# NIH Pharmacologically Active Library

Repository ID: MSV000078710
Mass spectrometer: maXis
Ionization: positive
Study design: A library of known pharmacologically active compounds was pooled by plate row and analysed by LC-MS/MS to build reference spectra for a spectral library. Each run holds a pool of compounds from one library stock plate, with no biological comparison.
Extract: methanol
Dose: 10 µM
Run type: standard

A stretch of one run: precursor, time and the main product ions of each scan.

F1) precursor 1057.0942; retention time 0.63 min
strong (>30%): 943.9831 888.0409 136.0751
medium (5-30%): 1045.7852 958.5797 949.2669 945.9737 945.7443 945.0099 925.3148 896.9299 868.5178 866.0209 833.9000 819.5707 804.0162 761.6267 752.6672 690.7131 672.7335 422.8572 314.2631

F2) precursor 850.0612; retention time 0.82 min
strong (>30%): 808.9733 808.0071 759.6562 695.9854 675.9690 655.9592 628.8118 594.7253 583.9750 411.9358 341.9183 266.0097 239.9128 226.9451
medium (5-30%): 813.7183 809.5565 648.6851 604.7659 517.6937 479.8565 356.3203 160.9430

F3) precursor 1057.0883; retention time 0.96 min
strong (>30%): 945.9902 945.8236 945.0770 943.9813 783.6442 627.7041 136.0688 136.0403 135.0000 123.9355
medium (5-30%): 1021.9791 1020.4908 879.9988 845.8682 791.6484 715.1009 713.3987 672.4804 663.3300 652.8227 381.2245 266.0648

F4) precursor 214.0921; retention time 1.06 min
strong (>30%): 210.9274 172.9738 136.0743
medium (5-30%): 170.0493 169.9274 166.9569 139.0584 133.9591 132.0723

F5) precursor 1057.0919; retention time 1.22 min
strong (>30%): 945.0016 943.9902
medium (5-30%): 930.8195 885.7049 817.2982 814.0526 717.9454 690.6917 673.6573 657.9072 637.7614 603.6547 566.7124 526.7531 335.8981 154.0915 137.0701 136.0710 74.1024
weak (<5%): 747.8040

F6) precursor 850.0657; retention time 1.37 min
strong (>30%): 808.0020 424.1596 210.9304
medium (5-30%): 809.0137 730.6510 709.6719 695.4865 675.9767 653.4433 635.9742 628.7068 569.6779 563.9445 500.9938 488.6904 448.8316 441.8972 340.0108 180.8622

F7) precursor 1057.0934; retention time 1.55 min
strong (>30%): 943.9902 136.0737
medium (5-30%): 945.0333 944.9863 944.0509 921.6304 882.9229 818.9887 774.9373 758.6736 750.6965 710.7850 694.7039 680.0311 673.9153 671.7832 633.8969 609.7234 537.1361 330.9664 290.1927 231.0982

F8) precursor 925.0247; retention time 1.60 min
strong (>30%): 923.0116 922.0114
medium (5-30%): 921.8832 789.9860 678.9788 677.9760 565.9630
weak (<5%): 922.5246 791.9893 790.9676 679.9666 566.9753 545.9412 544.9763 543.9560 482.0212 454.9293 431.9529 341.9385 321.9292 172.9947 166.0247

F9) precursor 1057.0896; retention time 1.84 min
strong (>30%): 943.9903 136.0756
medium (5-30%): 1034.7120 949.5796 946.0441 944.9979 944.8997 944.2574 943.7744 937.5541 870.1490 846.2678 820.6023 754.6833 733.0955 669.9539 624.8303 537.1874 521.8272 185.0835 137.0800 133.9937

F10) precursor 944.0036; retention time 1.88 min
strong (>30%): 944.0081 943.9932 769.7056 673.1567 513.2065 508.0166 498.4666 494.9447 369.9236 133.9914
medium (5-30%): 929.1570 772.6017 677.9935 661.7368 629.7802 535.8551 532.8049 515.1426 486.1725 445.8134 394.8914 243.9401

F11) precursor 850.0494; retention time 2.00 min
strong (>30%): 808.0104 806.4780 688.6428 627.9929 521.9177 460.9971 423.8478 404.9246 366.8902 319.9262 301.8727 257.9370 176.0102 175.9838 172.1867 107.9719
medium (5-30%): 719.8237 525.9083 470.9601 359.9507 297.9298 246.9176

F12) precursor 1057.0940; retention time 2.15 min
strong (>30%): 943.9954 136.0745
medium (5-30%): 959.2519 948.6542 945.9834 944.9929 944.5270 944.1295 943.0596 939.4082 882.2975 823.9300 800.4089 795.4783 765.6696 753.5360 735.0048 662.0752 654.7722 650.6891 135.0047 130.0083

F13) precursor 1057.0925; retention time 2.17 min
strong (>30%): 943.9877 136.0729
medium (5-30%): 956.1778 955.4825 946.0107 945.0709 944.9832 926.9500 891.2523 813.8032 799.7497 772.1537 752.0065 748.5067 620.7128 461.1727 324.8974 250.7448 137.0893 121.0061 114.0995 94.9576

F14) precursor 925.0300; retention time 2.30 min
strong (>30%): 923.0137 922.0154
medium (5-30%): 922.1215 790.9930 789.9891 678.9647 677.9796 657.9712 565.9665 433.9388 319.9246 247.9330 247.8851 229.9218
weak (<5%): 897.6511 790.0718 574.0136 440.9814 341.9265 321.9275 293.9515 245.9399

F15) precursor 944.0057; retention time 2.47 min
strong (>30%): 943.9927 923.0096 684.1539 519.2435 461.8697 435.3406 352.9171
medium (5-30%): 927.4836 922.0183 920.9006 769.8273 767.7579 746.6512 579.6782 573.3607 563.7508 557.7512 550.1346 524.8004 507.9001 424.4713 94.8646

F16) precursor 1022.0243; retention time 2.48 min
strong (>30%): 944.9843 943.9791 922.9613 792.5561 787.7336 671.8563 100.9991
medium (5-30%): 945.9952 940.9213 911.5869 862.5337 826.3766 816.5935 764.4801 684.5444 602.8193 489.2846
weak (<5%): 834.8314 463.2845

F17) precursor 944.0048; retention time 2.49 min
strong (>30%): 944.0099 771.3569 717.8333 704.6699 659.6849 648.7198 646.7039 638.7368 557.7366 555.7783 492.4237 236.1572 225.1166 135.0092
medium (5-30%): 925.6288 923.0027 908.2960 895.5706 633.0054 565.0411 534.6437 226.9508

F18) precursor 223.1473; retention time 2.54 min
strong (>30%): 208.1207
medium (5-30%): 209.1304 207.8315 190.0743 184.9697 174.9767 156.9832 153.1123 152.1028 151.0947 150.0967 144.9637 137.0869 136.0728 135.0994 134.0950 120.9546 118.0642 107.0660 101.9553 89.9216
weak (<5%): 207.9348

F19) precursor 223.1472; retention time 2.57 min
strong (>30%): 223.1483 208.1193 151.0989 150.0939
medium (5-30%): 209.1254 207.1120 190.0716 185.9183 164.0712 151.9399 147.9964 147.1792 136.0751 135.0694 134.0958 134.0605 122.0945 122.0769 119.9597 117.9323 111.0943 94.0579

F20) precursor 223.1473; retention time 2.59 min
strong (>30%): 208.1214 152.1093 151.1001 150.0917
medium (5-30%): 209.1225 209.1149 209.1037 207.1751 183.9291 160.9026 159.0373 138.9650 136.0727 135.0677 135.0093 134.1045 122.0956 120.9492 116.9321 109.0621 108.0828 70.0293

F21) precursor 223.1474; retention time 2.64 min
strong (>30%): 208.1216 151.0973
medium (5-30%): 223.1450 209.1237 183.9317 176.0605 166.1196 164.0727 153.1025 152.1123 150.0932 141.0794 137.0836 136.0755 135.1069 134.0950 123.8956 122.1010 122.0681 116.9703 108.0816 59.8894

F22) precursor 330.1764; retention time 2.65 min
strong (>30%): 315.1385 255.0905 241.0886 239.0688 236.9042 235.0819 226.0613 223.0669 218.8688 212.9353 211.0691 200.1230 195.0788 183.0717 178.0945 178.0706 134.9353 129.0500 102.0498
medium (5-30%): 293.6990

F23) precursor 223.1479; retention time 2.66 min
strong (>30%): 208.1201 151.0984 150.0932
medium (5-30%): 209.1228 166.1201 152.1051 137.0846 136.0769 135.1019 135.0701 134.0951 108.0813
weak (<5%): 178.0896 165.9043 132.1044 122.0743 114.9622 109.0522 90.0104 67.0520 46.9890 44.9194

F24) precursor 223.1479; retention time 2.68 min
strong (>30%): 208.1215
medium (5-30%): 223.1449 209.1254 152.1051 151.0987 150.0921 137.0843 135.1042 108.0822
weak (<5%): 166.1170 164.1309 136.0756 135.0680 134.0592 122.0974 122.0736 65.8999

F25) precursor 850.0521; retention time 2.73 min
strong (>30%): 807.9922 672.8884 563.9540 487.8285 460.3611
medium (5-30%): 808.9845 808.4016 807.6265 796.8763 789.9919 766.7876 723.4332 701.0245 695.9538 667.2059 659.7877 591.6665 504.1394 497.1656 450.3805 449.2113 388.8517

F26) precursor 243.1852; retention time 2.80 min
strong (>30%): 123.1159 102.0927
medium (5-30%): 197.0071 196.1113 195.1204 192.9026 186.9238 184.1719 177.9324 168.0829 167.0739 166.9593 166.0143 134.9421 129.1042 128.1088 116.9939 103.0939 95.0883 88.9391 62.9637 51.9125

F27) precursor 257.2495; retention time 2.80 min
strong (>30%): 129.0217
medium (5-30%): 234.9536 217.0323 201.0336 200.0497 199.9005 199.0389 185.1239 171.0430 163.1444 162.9742 139.0029 136.0681 131.0182 130.0267 115.9925 114.0002 102.9303 101.9915 100.0750 95.0953 50.9803

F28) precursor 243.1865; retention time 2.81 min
strong (>30%): 168.0792 167.0723 123.1181 102.0920
medium (5-30%): 209.0730 197.1181 196.1121 184.1641 180.0789 166.9210 144.0045 134.1067 118.0628 103.0948 102.1065 102.0640 101.0271 100.0731 95.0903 91.0557 64.0438 44.9314

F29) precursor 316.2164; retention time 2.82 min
strong (>30%): 216.1242 176.0897 159.0647
medium (5-30%): 300.1638 300.0811 274.0880 261.0600 260.0559 218.1011 213.1591 208.0469 202.1041 190.0992 169.0362 166.0325 154.0176 130.0695 116.1045 115.0413 105.0717 99.0435 60.9199

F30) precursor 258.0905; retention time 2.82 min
strong (>30%): 201.0300 199.0371 178.9376 136.0706 131.0189 130.0196 129.0208 115.9930 113.9987 100.9891 86.0223
medium (5-30%): 200.0359 189.0523 184.1019 182.0929 173.0341 159.1403 157.0333 139.0796 135.0672 120.0644 102.0137
